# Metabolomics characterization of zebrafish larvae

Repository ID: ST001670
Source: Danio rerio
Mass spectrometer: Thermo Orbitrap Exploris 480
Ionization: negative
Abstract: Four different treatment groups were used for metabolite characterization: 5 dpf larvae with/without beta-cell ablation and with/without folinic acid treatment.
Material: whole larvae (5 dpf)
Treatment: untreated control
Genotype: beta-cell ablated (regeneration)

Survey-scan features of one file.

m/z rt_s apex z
321.063 135 1.2e5 -
243.160 135 8.1e4 -
181.025 135 8.0e4 -
280.164 135 6.2e4 -
356.172 136 4.7e5 -
434.266 136 3.7e5 1
164.074 136 3.1e5 -
236.096 136 3.0e5 -
256.065 136 2.8e5 -
207.139 136 2.3e5 -
153.992 136 2.2e5 -
366.193 136 2.1e5 -
244.138 136 1.8e5 -
299.242 136 1.8e5 -
359.168 136 1.6e5 1
339.181 136 1.5e5 -
253.181 136 1.3e5 -
668.401 136 1.3e5 -
794.506 136 1.1e5 -
599.287 136 1.1e5 -
144.923 136 1.0e5 -
327.220 136 1.0e5 -
247.134 136 9.6e4 -
164.035 136 9.1e4 -
149.994 136 8.9e4 -
261.150 136 8.3e4 -
447.064 136 7.9e4 -
228.169 136 7.2e4 -
830.610 136 7.0e4 -
291.160 136 5.8e5 -
315.197 136 5.1e5 1
323.186 136 3.8e5 1
630.485 136 3.3e5 1
216.562 136 3.2e5 2
269.176 136 2.7e5 -
115.004 136 2.6e5 -
295.155 136 2.5e5 -
546.282 136 2.4e5 -
307.192 136 2.3e5 -
440.211 136 2.2e5 -
132.827 136 2.2e5 -
221.082 136 2.1e5 -
307.155 136 2.1e5 -
241.108 136 2.0e5 -
350.161 136 1.8e5 -
129.019 136 1.8e5 -
177.092 136 1.7e5 -
225.025 136 1.6e5 -
621.401 136 1.6e5 -
297.207 136 1.3e5 -
392.211 136 1.1e5 -
237.150 136 1.1e5 -
276.160 136 1.1e5 -
213.092 136 1.1e5 -
132.823 136 1.0e5 -
386.177 136 8.9e4 -
263.129 136 8.1e4 -
202.091 136 7.8e4 -
613.303 136 7.7e4 -
94.005 136 7.0e4 -
277.145 136 5.8e4 -
88.004 137 4.9e5 -
241.057 137 4.6e5 -
388.180 137 4.4e5 -
279.160 137 3.7e5 -
211.134 137 3.5e5 -
197.097 137 3.2e5 -
267.160 137 2.8e5 -
317.212 137 2.4e5 -
282.066 137 1.8e5 -
210.150 137 1.8e5 -
371.066 137 1.6e5 -
179.108 137 1.6e5 -
623.416 137 1.1e5 -
543.262 137 1.1e5 -
311.150 137 1.0e5 -
429.249 137 9.3e4 -
251.165 137 9.0e4 -
267.103 137 8.5e4 -
289.181 137 7.8e4 -
390.196 137 7.0e4 -
133.077 137 6.5e4 -
240.058 138 6.2e5 1
292.123 138 5.3e5 1
233.155 138 4.9e5 1
158.061 138 4.2e5 -
211.098 138 4.0e5 -
290.050 138 3.3e5 -
224.027 138 2.9e5 -
297.171 138 2.7e5 -
191.108 138 2.5e5 -
153.128 138 2.2e5 -
293.049 138 2.2e5 -
616.276 138 1.7e5 -
257.212 138 1.6e5 -
263.165 138 1.3e5 -
369.192 138 1.2e5 -
266.070 138 1.1e5 -
229.144 138 1.1e5 -
285.171 138 9.7e4 -
